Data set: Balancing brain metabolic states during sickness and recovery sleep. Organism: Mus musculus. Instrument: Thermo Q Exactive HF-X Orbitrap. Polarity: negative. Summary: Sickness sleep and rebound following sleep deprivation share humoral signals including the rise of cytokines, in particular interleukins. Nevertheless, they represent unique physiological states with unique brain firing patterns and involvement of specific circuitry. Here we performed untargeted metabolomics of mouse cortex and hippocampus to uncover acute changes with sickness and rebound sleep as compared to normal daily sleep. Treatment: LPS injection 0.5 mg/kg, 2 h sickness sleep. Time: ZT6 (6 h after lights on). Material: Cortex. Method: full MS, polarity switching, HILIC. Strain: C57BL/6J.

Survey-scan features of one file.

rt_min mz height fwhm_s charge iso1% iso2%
9.09 100.0403 3.9e5 29 - - -
9.09 102.0530 3.6e5 4 - - -
9.09 134.0489 3.3e5 10 - - -
9.10 121.0293 3.8e6 12 - - -
9.10 147.0427 3.6e6 9 1 7 -
9.10 129.0192 2.3e6 19 - - -
9.10 293.0989 2.1e6 8 - - -
9.10 231.0620 1.8e6 9 - - -
9.10 146.5610 1.2e6 7 - - -
9.10 145.5330 1.2e6 7 - - -
9.10 168.0276 8.5e5 10 - - -
9.10 151.0399 7.2e5 84 - - -
9.10 85.0294 7.0e5 31 - - -
9.10 147.0342 5.3e5 7 - - -
9.10 302.0992 3.7e5 8 - - -
9.10 234.9233 3.3e5 11 - - -
9.12 315.0808 2.8e6 8 - - -
9.12 349.0184 7.1e5 7 - - -
9.12 357.1334 6.2e5 8 - - -
9.12 174.8986 5.5e5 26 - - -
9.12 107.0664 4.4e5 7 - - -
9.12 423.0297 3.8e5 8 - - -
9.12 331.0547 3.7e5 4 - - -
9.14 175.0246 3.3e6 10 1 9 -
9.14 146.0509 2.9e6 4 - - -
9.14 127.0512 1.6e6 7 - - -
9.14 146.0377 1.6e6 4 - - -
9.14 146.0779 1.3e6 8 - - -
9.14 146.0362 1.1e6 10 - - -
9.14 365.1350 9.1e5 10 - - -
9.14 93.0012 8.9e5 81 - - -
9.14 98.0246 8.1e5 36 - - -
9.14 146.0145 7.3e5 8 - - -
9.14 71.0137 5.8e5 12 - - -
9.14 301.9656 4.2e5 9 - - -
9.14 243.0618 4.1e5 6 - - -
9.14 327.9968 3.8e5 9 - - -
9.14 250.0194 3.6e5 10 - - -
9.16 101.0606 4.1e6 6 1 16 84
9.16 146.0325 3.8e6 6 - - -
9.16 261.0726 1.3e6 9 - - -
9.18 130.0507 4.0e6 3 - - -
9.18 329.1117 1.1e6 6 - - -
9.18 250.0096 6.9e5 6 - - -
9.18 236.9292 6.2e5 7 - - -
9.18 204.0511 6.0e5 7 - - -
9.18 343.0568 4.3e5 11 - - -
9.18 251.9733 3.5e5 6 - - -
9.18 102.0582 3.5e5 7 - - -
9.18 501.0680 3.3e5 4 - - -
9.20 158.9518 3.4e6 7 - - -
9.20 132.0300 2.5e6 3 - - -
9.20 115.0034 1.4e6 7 - - -
9.20 101.0243 1.3e6 26 - - -
9.20 184.9383 8.6e5 7 - - -
9.20 254.6976 6.7e5 6 - - -
9.20 292.0624 6.4e5 10 - - -
9.20 388.0582 5.9e5 7 - - -
9.20 411.0935 5.9e5 6 - - -
9.22 222.9233 3.8e6 9 - - -
9.22 138.0195 3.4e6 16 1 12 -
9.22 87.0450 3.2e6 19 - - -
9.22 114.0194 2.9e6 4 - - -
9.22 264.0405 2.3e6 8 - - -
9.22 175.0376 1.8e6 4 - - -
9.22 346.0223 6.9e5 6 - - -
9.22 382.5499 6.5e5 7 - - -
9.22 282.8899 5.1e5 7 - - -
9.23 93.0344 3.7e6 18 1 9 -
9.23 178.0539 3.1e6 4 - - -
9.23 122.9851 1.3e6 8 - - -
9.23 95.9617 1.0e6 11 - - -
9.23 428.0043 8.6e5 7 - - -
9.23 244.9384 8.1e5 8 - - -
9.23 154.0273 3.7e5 6 - - -
9.25 101.0607 3.9e6 16 - - -
9.25 112.0402 3.6e6 4 - - -
9.25 204.9126 1.5e6 8 - - -
9.25 152.0116 1.5e6 9 - - -
9.25 286.8946 1.0e6 8 - - -
9.27 115.0763 4.5e6 14 - - -
9.27 439.0884 1.1e6 7 - - -
9.27 163.0732 6.9e5 22 - - -
9.27 180.8996 5.5e5 12 - - -
9.27 82.9788 4.5e5 8 - - -
9.27 315.9890 3.3e5 6 - - -
9.29 256.0226 4.6e6 9 - - -
9.29 296.0303 1.2e6 8 - - -
9.29 357.1065 5.6e5 12 - - -
9.29 132.0550 5.5e5 11 - - -
9.31 160.0613 2.4e6 9 - - -
9.33 174.0290 3.4e6 8 - - -
9.33 174.0820 2.5e6 12 - - -
9.33 132.0421 1.4e6 10 - - -
9.33 130.0478 8.6e5 8 - - -
9.33 130.0628 8.3e5 9 - - -
9.33 397.1142 6.7e5 10 - - -
9.33 238.9214 3.5e5 14 - - -
9.35 174.0488 2.5e6 9 - - -
9.35 86.5167 2.1e6 10 - - -
9.35 389.0965 1.7e6 9 - - -
9.35 84.0454 6.9e5 9 - - -
9.35 196.0226 6.7e5 9 - - -
9.35 133.0609 5.6e5 10 - - -
9.35 96.9930 5.1e5 14 - - -
9.36 174.0274 3.5e6 9 - - -
9.36 137.0405 3.2e6 10 - - -
9.36 273.0380 2.9e6 9 - - -
9.36 174.7111 2.0e6 9 - - -
9.36 173.3739 1.9e6 8 2 28 -
9.36 429.1040 1.0e6 8 - - -
9.36 532.1545 6.3e5 12 - - -
9.36 140.0116 5.5e5 11 - - -
9.36 70.0297 4.1e5 7 - - -
9.38 74.0247 2.0e6 10 - - -
9.38 71.0138 8.4e5 9 - - -
9.38 411.0786 7.8e5 9 - - -
9.38 108.0423 7.1e5 9 - - -
9.38 126.0307 3.8e5 73 - - -
9.40 132.0338 8.7e5 6 - - -
9.40 161.0454 8.3e5 13 - - -
9.40 205.9603 6.9e5 11 - - -
9.40 133.0271 6.1e5 11 - - -
9.40 166.0291 4.4e5 8 - - -
9.40 131.0348 4.0e5 11 - - -
9.42 371.0707 2.0e6 9 - - -
9.42 174.0691 4.8e5 3 - - -
9.42 320.9872 4.8e5 7 - - -
9.42 132.0385 3.5e5 3 - - -
9.44 73.0294 1.9e6 40 - - -
9.44 156.9459 1.9e6 31 - - -
9.44 386.0622 8.9e5 4 - - -
9.44 273.9660 7.2e5 11 - - -
9.46 368.0360 7.9e5 4 - - -
9.46 173.0105 6.2e5 6 - - -
9.46 478.0900 4.6e5 8 - - -
9.46 93.0177 3.7e5 40 - - -
9.48 304.0437 1.5e6 7 - - -
9.48 171.0253 6.1e5 6 - - -
9.48 382.1001 5.9e5 6 - - -
9.48 171.0005 5.6e5 4 - - -
9.48 170.9894 4.5e5 6 - - -
9.48 250.1447 4.0e5 83 - - -
9.49 351.0057 1.1e6 8 - - -
9.49 365.0017 9.4e5 8 - - -
9.49 212.9625 9.3e5 10 - - -
9.51 402.9866 1.8e6 8 - - -
9.51 300.0488 1.6e6 10 - - -
9.51 366.9654 1.3e6 7 - - -
9.51 151.0399 7.2e5 90 - - -
9.51 346.9701 6.9e5 9 - - -
9.51 515.0335 5.1e5 6 - - -
9.51 382.0940 4.9e5 9 - - -
9.51 224.0233 4.0e5 6 - - -
9.51 384.9760 3.6e5 7 - - -
9.51 472.0625 3.6e5 6 - - -
9.51 103.0036 3.5e5 11 - - -
9.51 537.0157 3.3e5 6 - - -
9.53 115.0763 4.5e6 7 - - -
9.53 248.9835 2.2e6 11 - - -
9.53 270.9316 1.1e6 8 1 11 -
9.53 252.9883 9.1e5 10 - - -
9.53 180.8998 4.3e5 11 - - -
9.53 192.9881 4.0e5 9 - - -
9.53 152.9957 4.0e5 13 - - -
9.55 129.0920 2.5e6 10 - - -
9.55 171.1389 1.6e6 35 - - -
9.55 174.0881 1.1e6 8 - - -
9.55 659.1144 6.0e5 7 1 20 -
9.55 555.0090 5.2e5 8 - - -
9.55 312.9551 4.1e5 11 - - -
9.55 503.0280 3.6e5 7 - - -
9.55 247.0488 3.5e5 13 - - -
9.55 207.1025 3.4e5 82 - - -
9.55 171.0029 3.3e5 6 - - -
9.55 326.9607 3.3e5 13 - - -
9.57 130.0508 2.7e6 9 - - -
9.57 428.0263 2.6e6 8 1 13 4
9.57 487.0999 2.1e6 9 1 16 4
9.57 274.1044 1.7e6 9 1 13 -
9.57 131.0824 6.7e5 7 - - -
9.57 211.0012 5.8e5 10 - - -
9.57 401.0253 4.8e5 7 - - -
9.57 280.0226 3.7e5 7 - - -
9.57 80.7580 3.4e5 8 - - -
9.59 647.0650 1.4e6 8 1 22 -
9.59 168.9906 8.4e5 3 - - -
9.59 207.0145 8.4e5 12 - - -
9.59 498.9925 5.3e5 9 - - -
9.61 229.0117 4.3e6 6 1 6 -
9.61 84.0090 1.5e6 9 - - -
9.61 99.0087 1.2e6 10 - - -
9.61 334.1255 9.0e5 8 - - -
9.61 401.0057 8.3e5 8 1 8 -
9.61 341.0041 7.9e5 6 - - -
9.61 405.0104 7.8e5 7 - - -
9.61 95.9801 7.4e5 60 - - -
9.61 553.0479 4.3e5 6 1 21 -
9.61 170.9971 3.8e5 9 - - -
9.63 101.0607 4.2e6 17 - - -
